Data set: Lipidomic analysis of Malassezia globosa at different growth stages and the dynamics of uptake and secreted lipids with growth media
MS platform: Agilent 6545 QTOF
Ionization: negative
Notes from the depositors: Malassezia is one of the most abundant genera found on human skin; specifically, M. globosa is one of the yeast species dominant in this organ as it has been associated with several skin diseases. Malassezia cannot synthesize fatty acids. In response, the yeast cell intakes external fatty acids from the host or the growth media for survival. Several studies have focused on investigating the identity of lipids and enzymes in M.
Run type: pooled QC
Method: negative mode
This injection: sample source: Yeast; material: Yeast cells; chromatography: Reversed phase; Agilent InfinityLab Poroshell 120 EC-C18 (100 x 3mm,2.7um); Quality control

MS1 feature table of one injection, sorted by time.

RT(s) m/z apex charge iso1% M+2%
1324 272.984 1.1e3 - - -
1324 1844.145 1.1e3 - - -
1324 1842.146 1.0e3 - - -
1324 297.048 3.2e3 - - -
1324 428.272 2.6e3 - - -
1324 529.463 1.7e3 1 35 -
1324 415.308 1.6e3 - - -
1324 191.001 1.6e3 - - -
1324 475.316 1.2e3 - - -
1324 225.027 1.0e3 - - -
1325 501.362 2.4e3 1 44 -
1325 487.364 1.6e3 - - -
1325 144.052 1.4e3 - - -
1325 202.999 1.3e3 - - -
1325 1527.356 1.3e3 1 147 -
1325 1278.102 1.1e3 - - -
1325 290.055 2.3e3 - - -
1325 472.317 1.8e3 - - -
1325 261.005 1.7e3 - - -
1325 157.013 1.4e3 - - -
1325 1561.123 1.2e3 1 109 66
1325 607.462 1.2e3 1 47 -
1325 247.062 1.1e3 - - -
1325 713.624 1.1e3 1 58 -
1325 399.294 1.1e3 - - -
1325 201.056 1.0e3 - - -
1325 458.316 3.0e3 - - -
1325 105.017 2.3e3 - - -
1325 371.067 1.7e3 - - -
1325 1501.157 1.5e3 - - -
1325 313.218 1.5e3 - - -
1325 444.321 1.2e3 - - -
1326 399.312 1.9e3 - - -
1326 145.049 1.8e3 - - -
1326 452.296 1.8e3 - - -
1326 1843.145 1.3e3 - - -
1326 414.312 1.0e3 - - -
1326 275.057 1.4e3 - - -
1326 260.008 1.2e3 - - -
1326 1725.213 1.1e3 - - -
1326 474.316 2.0e3 - - -
1327 416.325 1.9e3 - - -
1327 461.329 1.6e3 - - -
1327 431.302 1.4e3 - - -
1327 415.323 1.4e3 - - -
1327 769.623 1.1e3 - - -
1327 413.309 2.4e3 - - -
1327 186.007 2.5e3 - - -
1327 134.894 1.8e3 - - -
1327 116.928 1.5e3 - - -
1328 233.009 2.3e3 - - -
1328 255.234 1.0e3 - - -
1329 128.002 1.2e3 - - -
1330 166.041 1.5e3 - - -
1330 415.317 1.5e3 - - -
1331 149.009 1.7e3 - - -
1331 1744.420 1.5e3 - - -
1331 1055.728 1.3e3 - - -
1331 162.006 1.0e3 - - -
1331 1056.725 2.9e3 2 94 -
1331 1720.418 1.0e3 1 100 79
1331 1907.453 2.7e3 1 106 -
1331 205.053 1.5e3 - - -
1332 1911.451 3.2e3 1 81 46
1332 241.057 1.4e3 - - -
1332 490.318 1.0e3 - - -
1332 1839.461 1.0e3 1 158 -
1332 1058.726 1.3e3 - - -
1332 102.005 1.1e3 - - -
1333 1056.227 1.7e3 - - -
1336 415.322 1.3e3 - - -
1336 175.003 1.6e3 - - -
1336 115.002 1.1e3 - - -
1337 118.997 1.2e3 - - -
1337 132.013 1.3e3 - - -
1337 415.316 1.5e3 - - -
1338 265.149 1.4e3 - - -
1339 415.323 1.1e3 - - -
1340 415.309 1.4e3 - - -
1340 149.005 1.4e3 - - -
1341 157.013 1.2e3 - - -
1341 128.998 1.3e3 - - -
1341 218.929 1.4e3 - - -
1341 462.313 1.3e3 - - -
1342 156.014 1.3e3 - - -
1342 129.020 1.3e3 - - -
1343 284.269 1.0e3 - - -
1344 1606.367 1.9e3 - - -
1345 1601.373 2.3e3 1 137 -
1345 1715.368 1.9e3 1 118 -
1345 297.048 1.7e3 - - -
1345 118.997 1.4e3 - - -
1345 1719.368 1.6e3 1 80 44
1346 206.014 1.6e3 - - -
1347 516.324 1.9e3 - - -
1349 191.016 1.5e3 - - -
1350 142.925 1.1e3 - - -
1350 170.833 1.4e3 - - -
1350 174.007 1.2e3 - - -
1350 825.631 1.2e3 1 60 -
1350 163.004 1.2e3 - - -
1350 557.370 1.0e3 - - -
1352 461.330 1.2e3 - - -
1352 103.001 2.6e3 - - -
1352 415.322 1.6e3 - - -
1352 257.937 1.1e3 - - -
1354 531.318 1.9e3 - - -
1354 102.005 1.2e3 - - -
1354 532.319 1.1e3 - - -
1355 204.018 1.8e3 - - -
1355 415.308 1.5e3 - - -
1356 485.317 3.2e3 - - -
1356 312.173 1.1e3 - - -
1356 490.312 1.1e3 - - -
1357 514.326 3.0e3 - - -
1357 297.153 1.0e3 - - -
1358 1095.235 2.3e3 2 69 -
1359 1981.469 2.0e3 1 150 -
1359 415.315 1.9e3 - - -
1359 1094.733 1.7e3 - - -
1359 134.895 1.7e3 - - -
1360 157.013 1.1e3 - - -
1360 1940.489 1.1e3 1 127 107
1360 413.309 1.9e3 - - -
1360 1943.470 1.1e3 1 80 67
1360 1940.475 1.1e3 1 132 -
1360 149.009 1.9e3 - - -
1360 128.001 1.4e3 - - -
1360 1913.478 1.1e3 - - -
1360 1500.161 1.0e3 - - -
1360 1280.099 1.0e3 1 65 -
1361 458.316 2.9e3 - - -
1361 763.602 2.6e3 - - -
1361 1914.481 2.2e3 1 96 -
1361 224.029 1.7e3 - - -
1361 261.004 1.5e3 - - -
1361 225.026 1.3e3 - - -
1361 412.312 1.2e3 - - -
1361 460.333 1.1e3 - - -
1361 453.291 2.0e3 - - -
1361 1918.479 1.6e3 1 67 63
1361 1807.430 1.2e3 1 89 64
1361 297.048 3.1e3 1 33 -
1361 430.272 2.2e3 - - -
1361 1602.376 2.1e3 1 116 100
1361 527.449 2.0e3 - - -
1361 232.013 2.0e3 - - -
1361 446.320 1.8e3 - - -
1361 487.362 1.7e3 - - -
1361 1749.446 1.4e3 1 165 -
1361 200.059 1.4e3 - - -
1361 1779.445 1.1e3 1 94 96
1361 1782.180 1.0e3 1 128 106
1362 115.002 3.1e3 - - -
1362 1833.487 2.5e3 1 150 -
1362 191.000 2.2e3 - - -
1362 529.465 1.7e3 1 56 -
1362 205.053 1.6e3 - - -
1362 1279.103 1.3e3 - - -
1362 217.054 1.1e3 - - -
1362 1723.215 1.1e3 - - -
1362 202.002 1.0e3 - - -
1362 501.363 3.1e3 - - -
1362 1818.439 2.4e3 - - -
1362 509.317 1.9e3 1 51 -
1362 114.005 1.3e3 - - -
1362 289.058 1.1e3 - - -
1362 265.052 1.1e3 - - -
1362 1790.443 1.1e3 - - -
1362 1528.357 1.0e3 1 137 -
1362 1791.440 2.3e3 1 135 -
1362 1601.373 1.4e3 - - -
1362 713.622 1.3e3 1 55 -
1362 156.014 1.2e3 - - -
1362 783.564 1.1e3 - - -
1362 1705.440 1.1e3 1 126 -
1362 1501.157 1.1e3 1 69 57
1362 165.001 1.0e3 - - -
1363 452.296 2.0e3 - - -
1363 416.325 2.0e3 - - -
1363 202.999 1.8e3 - - -
1363 275.056 1.6e3 - - -
1363 500.365 1.5e3 - - -
1363 1655.403 1.4e3 1 102 89
1363 260.008 1.3e3 - - -
1363 607.461 1.2e3 1 47 -
1363 104.021 1.2e3 - - -
1363 764.602 1.1e3 - - -
1363 1840.473 1.1e3 - - -
1363 528.452 1.0e3 - - -
1363 105.017 2.4e3 - - -
1363 145.049 2.4e3 - - -
1363 428.272 2.2e3 - - -
1363 134.894 1.9e3 - - -
1363 128.999 1.5e3 - - -
1363 1785.178 1.2e3 - - -
1363 173.060 1.1e3 - - -
1363 1530.354 1.0e3 1 59 -
1363 113.003 1.8e3 - - -
1363 144.052 1.7e3 - - -
